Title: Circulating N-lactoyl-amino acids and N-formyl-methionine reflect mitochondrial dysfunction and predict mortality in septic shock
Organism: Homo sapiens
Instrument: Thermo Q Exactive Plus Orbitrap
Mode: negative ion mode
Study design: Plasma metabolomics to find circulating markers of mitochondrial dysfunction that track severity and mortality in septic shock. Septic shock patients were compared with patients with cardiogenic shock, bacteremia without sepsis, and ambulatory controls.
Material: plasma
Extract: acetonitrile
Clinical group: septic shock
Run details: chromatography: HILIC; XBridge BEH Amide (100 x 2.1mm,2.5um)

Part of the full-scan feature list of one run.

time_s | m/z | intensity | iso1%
292 | 136.892 | 2.7e5 | -
292 | 104.036 | 2.4e5 | -
292 | 198.075 | 2.3e5 | -
292 | 273.000 | 2.3e5 | -
292 | 191.108 | 2.0e5 | -
292 | 117.069 | 1.6e5 | -
292 | 84.046 | 1.4e5 | -
292 | 135.895 | 1.3e5 | -
292 | 245.971 | 1.1e5 | -
292 | 396.018 | 9.8e4 | -
292 | 303.052 | 9.3e4 | -
292 | 147.043 | 7.8e4 | -
292 | 302.055 | 7.6e4 | -
292 | 98.949 | 7.2e4 | -
292 | 80.965 | 6.3e4 | -
292 | 70.030 | 5.5e4 | -
294 | 521.033 | 4.2e5 | -
294 | 227.961 | 3.2e5 | -
294 | 119.976 | 2.9e5 | -
294 | 257.078 | 1.8e5 | -
294 | 124.054 | 1.7e5 | -
294 | 129.032 | 1.7e5 | -
294 | 345.097 | 1.6e5 | -
294 | 501.047 | 1.5e5 | -
294 | 124.022 | 1.3e5 | -
294 | 374.037 | 1.1e5 | -
294 | 319.072 | 8.4e4 | -
294 | 132.900 | 6.8e4 | -
294 | 200.986 | 5.9e4 | -
294 | 132.868 | 5.6e4 | -
295 | 499.051 | 9.8e5 | -
295 | 223.098 | 5.9e5 | 11
295 | 179.108 | 4.6e5 | 15
295 | 624.066 | 3.9e5 | -
295 | 749.080 | 2.5e5 | -
295 | 174.077 | 2.3e5 | -
295 | 646.048 | 2.0e5 | -
295 | 124.018 | 5.8e4 | -
295 | 668.030 | 5.2e4 | -
296 | 310.115 | 1.1e5 | -
296 | 186.060 | 7.8e4 | -
296 | 417.155 | 7.2e4 | -
297 | 452.138 | 9.2e5 | -
297 | 357.111 | 5.9e5 | 13
297 | 356.114 | 2.4e5 | -
297 | 164.000 | 1.2e5 | -
297 | 338.110 | 1.0e5 | -
297 | 427.126 | 6.9e4 | -
297 | 124.040 | 6.1e4 | -
298 | 102.056 | 9.8e5 | -
298 | 334.082 | 3.0e5 | -
298 | 179.038 | 2.0e5 | -
298 | 474.120 | 1.6e5 | -
300 | 299.089 | 5.5e5 | -
300 | 158.119 | 5.3e5 | -
300 | 292.072 | 3.6e5 | -
300 | 225.077 | 2.8e5 | -
300 | 202.109 | 2.3e5 | -
300 | 363.132 | 1.8e5 | -
300 | 262.130 | 1.7e5 | -
300 | 247.094 | 1.6e5 | -
300 | 218.140 | 1.5e5 | -
300 | 181.966 | 1.2e5 | -
300 | 230.115 | 1.2e5 | -
300 | 282.120 | 8.0e4 | -
301 | 128.072 | 9.3e5 | -
301 | 245.139 | 8.3e5 | -
301 | 193.018 | 7.3e5 | -
301 | 264.088 | 5.9e5 | -
301 | 213.113 | 5.0e5 | 14
301 | 85.030 | 4.2e5 | -
301 | 287.161 | 2.6e5 | -
301 | 123.056 | 2.4e5 | -
301 | 326.109 | 1.8e5 | -
301 | 409.126 | 1.4e5 | -
301 | 190.072 | 8.0e4 | -
301 | 108.030 | 6.8e4 | -
301 | 143.021 | 6.7e4 | -
301 | 94.030 | 6.5e4 | -
302 | 285.083 | 9.7e5 | -
302 | 231.099 | 8.8e5 | 11
302 | 355.145 | 8.5e5 | -
302 | 245.043 | 6.7e5 | -
302 | 291.103 | 5.9e5 | -
302 | 261.029 | 5.7e5 | -
302 | 206.010 | 5.0e5 | -
302 | 142.051 | 4.6e5 | -
302 | 276.091 | 4.2e5 | -
302 | 247.041 | 2.2e5 | -
302 | 364.092 | 1.9e5 | -
302 | 99.020 | 1.4e5 | -
302 | 116.973 | 1.3e5 | -
302 | 332.129 | 1.2e5 | -
303 | 248.072 | 8.2e5 | -
303 | 125.007 | 8.0e5 | -
303 | 122.028 | 7.6e5 | -
303 | 203.067 | 4.2e5 | -
303 | 160.062 | 4.0e5 | -
303 | 210.089 | 4.0e5 | -
303 | 90.986 | 3.9e5 | -
303 | 306.086 | 3.4e5 | -
303 | 125.004 | 3.3e5 | -
303 | 302.091 | 3.1e5 | -
303 | 130.051 | 2.7e5 | -
303 | 115.053 | 2.5e5 | -
303 | 243.062 | 2.4e5 | -
303 | 442.193 | 2.3e5 | -
303 | 448.213 | 1.9e5 | -
303 | 369.121 | 1.8e5 | -
303 | 203.104 | 1.6e5 | -
303 | 192.034 | 1.6e5 | -
303 | 151.076 | 1.5e5 | -
303 | 142.014 | 1.4e5 | -
303 | 283.068 | 1.2e5 | -
303 | 264.035 | 1.1e5 | -
304 | 357.161 | 9.5e5 | -
304 | 185.057 | 8.5e5 | -
304 | 327.151 | 8.2e5 | -
304 | 160.025 | 6.3e5 | -
304 | 287.150 | 6.1e5 | -
304 | 131.044 | 5.2e5 | -
304 | 205.054 | 4.5e5 | -
304 | 299.136 | 4.3e5 | -
304 | 82.954 | 4.3e5 | -
304 | 176.039 | 3.4e5 | -
304 | 296.135 | 2.9e5 | -
304 | 211.040 | 2.7e5 | -
304 | 263.090 | 2.6e5 | -
304 | 334.126 | 2.3e5 | -
304 | 173.093 | 2.3e5 | -
304 | 369.178 | 2.2e5 | -
304 | 365.120 | 2.1e5 | -
304 | 157.062 | 1.9e5 | -
304 | 209.067 | 1.9e5 | -
304 | 280.086 | 1.8e5 | -
304 | 147.066 | 1.8e5 | -
304 | 353.158 | 1.6e5 | -
304 | 176.056 | 1.5e5 | -
304 | 84.951 | 1.4e5 | -
304 | 375.141 | 1.4e5 | -
304 | 271.067 | 1.2e5 | -
304 | 330.114 | 1.2e5 | -
304 | 293.176 | 1.1e5 | -
304 | 344.134 | 9.2e4 | -
305 | 73.030 | 1.0e6 | -
305 | 269.088 | 8.6e5 | 17
305 | 312.094 | 7.9e5 | -
305 | 543.281 | 7.2e5 | -
305 | 163.025 | 7.0e5 | -
305 | 259.013 | 5.8e5 | -
305 | 311.666 | 5.7e5 | -
305 | 401.697 | 5.6e5 | 37
305 | 275.108 | 5.5e5 | -
305 | 955.910 | 4.4e5 | -
305 | 73.020 | 4.2e5 | -
305 | 99.045 | 3.5e5 | -
305 | 272.098 | 3.4e5 | -
305 | 253.057 | 3.4e5 | -
305 | 123.961 | 3.4e5 | -
305 | 237.091 | 2.9e5 | -
305 | 404.707 | 2.8e5 | -
305 | 259.077 | 2.7e5 | -
305 | 225.055 | 2.7e5 | -
305 | 961.930 | 2.6e5 | -
305 | 147.030 | 2.4e5 | -
305 | 526.118 | 2.3e5 | -
305 | 191.056 | 2.1e5 | -
305 | 115.029 | 2.0e5 | -
305 | 133.014 | 1.8e5 | -
305 | 84.009 | 1.8e5 | -
305 | 169.070 | 1.6e5 | -
305 | 285.134 | 1.5e5 | -
305 | 254.053 | 1.2e5 | -
306 | 172.073 | 8.6e5 | -
306 | 318.114 | 5.2e5 | -
306 | 378.150 | 5.0e5 | -
306 | 299.098 | 4.8e5 | -
306 | 221.065 | 4.5e5 | -
306 | 129.019 | 3.9e5 | -
306 | 86.025 | 3.5e5 | -
306 | 145.062 | 3.4e5 | -
306 | 305.118 | 3.1e5 | -
306 | 249.062 | 2.7e5 | -
306 | 261.059 | 2.6e5 | -
306 | 217.083 | 2.6e5 | -
306 | 163.050 | 2.5e5 | -
306 | 112.017 | 2.5e5 | -
306 | 156.027 | 2.5e5 | -
306 | 241.082 | 2.4e5 | -
306 | 184.993 | 2.3e5 | -
306 | 94.039 | 2.0e5 | -
306 | 278.118 | 2.0e5 | -
306 | 213.985 | 1.9e5 | -
306 | 179.094 | 1.7e5 | -
306 | 101.028 | 1.5e5 | -
306 | 305.023 | 1.4e5 | -
306 | 186.077 | 1.3e5 | -
306 | 262.070 | 8.5e4 | -
308 | 452.223 | 5.2e5 | -
308 | 158.046 | 4.7e5 | -
